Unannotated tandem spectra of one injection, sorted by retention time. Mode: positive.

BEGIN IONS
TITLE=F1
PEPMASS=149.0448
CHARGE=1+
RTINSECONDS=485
64.8901 21
65.0318 24
73.0473 68
75.0268 32
91.0576 100
93.0371 47
121.0283 78
149.0449 67
END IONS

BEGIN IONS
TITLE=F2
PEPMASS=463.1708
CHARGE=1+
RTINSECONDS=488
57.0705 2
91.0545 17
131.0852 5
145.1007 3
178.9789 5
180.9939 4
189.0360 4
203.0511 3
213.0365 2
267.0836 2
288.9824 2
295.1128 6
297.1292 4
302.9970 2
341.0496 3
353.0489 2
355.0664 4
367.0658 3
369.0816 5
375.0774 5
377.0874 8
379.1031 5
381.1230 4
389.1068 3
393.0927 3
395.0963 24
397.1125 62
399.1274 14
407.1154 2
415.1230 2
417.1386 100
422.1427 5
435.1493 68
440.1544 32
458.1686 5
463.1696 3
END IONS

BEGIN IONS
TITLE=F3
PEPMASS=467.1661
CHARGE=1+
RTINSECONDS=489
118.9672 30
118.9804 11
132.9959 30
147.0109 16
159.0107 19
169.0318 14
183.0478 15
193.0311 15
195.0108 13
196.0186 21
204.0240 11
209.0264 20
210.0335 16
220.0548 50
221.0625 19
233.0617 14
234.0705 90
235.0779 16
247.0789 13
248.0861 50
262.1026 24
288.9837 40
299.0027 16
301.0195 15
304.1495 18
313.0197 51
315.0350 14
327.0367 26
341.0522 17
355.0683 25
369.0798 25
383.0983 25
421.1369 34
439.1461 100
444.1516 39
462.1610 30
END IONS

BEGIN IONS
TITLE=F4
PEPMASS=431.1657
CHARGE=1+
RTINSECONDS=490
57.0814 1
82.9451 2
90.9769 7
113.9640 17
131.9744 14
158.9645 2
211.9307 5
226.2438 2
271.7305 2
287.1653 12
303.3364 4
371.1612 9
373.1611 2
383.1708 3
385.1895 4
401.1830 2
403.1995 100
426.2152 14
END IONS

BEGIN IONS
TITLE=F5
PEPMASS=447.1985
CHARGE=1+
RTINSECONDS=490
119.0477 2
242.7430 3
277.0066 3
303.3150 4
365.1485 7
381.1003 3
383.1568 11
401.1664 100
419.1765 83
437.1884 5
END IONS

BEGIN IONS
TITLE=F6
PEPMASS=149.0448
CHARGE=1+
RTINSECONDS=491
56.9476 13
73.0470 48
75.0264 23
83.0549 14
90.0106 13
91.0579 100
93.0368 37
121.0280 44
121.0382 13
149.0444 56
END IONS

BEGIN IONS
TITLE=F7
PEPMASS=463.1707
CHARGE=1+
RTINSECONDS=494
91.0547 16
147.0436 4
180.9955 4
219.2789 23
303.3249 6
355.0607 4
364.7030 4
379.0968 5
381.1210 6
395.0953 23
397.1129 52
399.1289 13
417.1385 100
422.1440 8
435.1483 60
436.1565 4
440.1551 28
458.1655 5
END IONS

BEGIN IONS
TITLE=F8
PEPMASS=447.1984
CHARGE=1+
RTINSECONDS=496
50.9621 2
55.0027 2
58.9083 2
224.7616 3
277.0069 4
289.8315 2
291.9891 2
334.6685 2
365.1485 9
383.1555 10
401.1058 4
401.1662 100
401.2125 1
419.1761 71
437.1831 5
END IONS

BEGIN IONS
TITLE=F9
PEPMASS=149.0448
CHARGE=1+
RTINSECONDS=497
73.0472 51
75.0267 19
91.0576 100
93.0375 60
105.9628 19
121.0285 43
149.0446 43
END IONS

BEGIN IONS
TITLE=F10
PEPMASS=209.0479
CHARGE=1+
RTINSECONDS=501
146.0287 6
185.9277 21
203.9382 100
END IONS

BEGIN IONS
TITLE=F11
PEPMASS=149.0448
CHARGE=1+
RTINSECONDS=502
65.0392 17
73.0473 58
75.0267 25
90.8901 15
91.0578 100
93.0374 61
121.0284 51
121.0381 13
121.9660 23
149.0447 52
END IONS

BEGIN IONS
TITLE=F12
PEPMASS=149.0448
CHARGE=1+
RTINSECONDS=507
65.0391 12
69.0231 9
73.0472 46
75.0264 24
79.9490 10
91.0578 100
93.0368 38
105.9631 11
107.9067 10
110.0853 13
115.9700 28
121.0285 33
149.0448 43
END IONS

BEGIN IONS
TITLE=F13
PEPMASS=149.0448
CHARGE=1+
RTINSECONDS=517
65.0392 11
73.0474 47
75.0264 23
91.0578 100
93.0368 42
115.9702 24
116.9661 12
120.8584 10
121.0281 25
138.9863 15
143.9269 10
149.0446 48
END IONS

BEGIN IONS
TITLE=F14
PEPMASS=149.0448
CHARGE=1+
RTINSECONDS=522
73.0472 44
75.0267 26
91.0578 100
93.0368 51
115.9698 25
121.0282 35
121.0655 13
138.9865 14
149.0449 74
END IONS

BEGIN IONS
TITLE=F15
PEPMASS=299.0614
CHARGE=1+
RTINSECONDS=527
91.0576 12
135.9276 6
220.8497 11
220.8798 8
268.9995 11
283.0306 20
285.0269 23
299.0616 100
END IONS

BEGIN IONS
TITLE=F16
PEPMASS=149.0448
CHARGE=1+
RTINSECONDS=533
65.0256 8
65.0390 13
73.0475 41
75.0265 30
91.0265 8
91.0579 100
93.0375 55
107.9059 12
115.9702 14
121.0285 28
133.0143 11
138.9861 10
149.0454 53
END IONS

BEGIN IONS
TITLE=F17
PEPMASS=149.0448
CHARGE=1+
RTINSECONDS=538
73.0473 45
75.0267 29
91.0579 100
93.0372 57
107.9064 13
115.9702 17
116.9664 14
121.0283 34
131.0228 10
149.0448 67
END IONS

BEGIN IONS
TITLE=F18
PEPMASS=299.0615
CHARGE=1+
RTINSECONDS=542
51.9014 4
59.9910 5
73.0472 7
91.0579 9
117.1394 4
220.8402 8
220.8686 9
242.9548 4
268.9947 10
273.9305 4
283.0294 13
285.0284 19
296.3367 4
299.0615 100
END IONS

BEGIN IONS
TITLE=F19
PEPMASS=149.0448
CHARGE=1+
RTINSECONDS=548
65.0393 10
73.0433 9
73.0471 43
75.0267 31
91.0579 100
93.0374 57
93.0700 11
107.9063 9
115.9699 16
121.0283 25
138.9861 10
143.9272 14
149.0451 61
END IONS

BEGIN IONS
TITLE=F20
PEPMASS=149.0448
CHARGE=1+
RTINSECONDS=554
53.0137 10
73.0474 51
75.0266 33
91.0578 100
93.0371 61
115.9700 17
116.9660 10
121.0283 32
121.0642 11
138.9870 13
149.0450 57
END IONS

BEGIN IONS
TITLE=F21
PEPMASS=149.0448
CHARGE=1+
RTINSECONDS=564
72.9669 8
73.0472 43
75.0267 19
90.0409 7
91.0579 100
92.1261 9
93.0372 45
93.0702 12
115.9703 16
121.0285 21
133.0147 10
143.9268 9
149.0446 71
END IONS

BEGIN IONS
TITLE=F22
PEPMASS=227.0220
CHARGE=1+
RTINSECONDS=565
55.0281 13
86.0969 100
151.1859 13
154.1585 15
182.1541 33
227.0207 69
END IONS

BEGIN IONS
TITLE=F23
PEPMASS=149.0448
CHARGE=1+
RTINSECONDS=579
63.0231 8
73.0474 45
73.0922 7
75.0266 33
91.0577 100
93.0371 45
115.9701 16
116.9665 7
121.0285 20
149.0449 54
END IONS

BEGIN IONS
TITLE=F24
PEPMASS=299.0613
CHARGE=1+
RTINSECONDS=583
53.0829 3
66.8997 3
73.0472 5
91.0576 5
119.0338 3
201.2561 3
220.8563 9
220.8842 4
268.9972 8
281.0534 5
283.0275 15
285.0278 28
299.0616 100
END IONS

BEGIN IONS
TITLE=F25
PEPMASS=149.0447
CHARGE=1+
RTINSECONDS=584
63.0453 7
73.0472 42
75.0266 24
91.0578 100
93.0371 41
93.0702 12
115.9702 17
121.0286 24
121.0654 8
131.0327 9
143.9266 8
149.0445 59
END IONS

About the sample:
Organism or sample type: Streptomyces sp.
MS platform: Q Exactive HF
Study: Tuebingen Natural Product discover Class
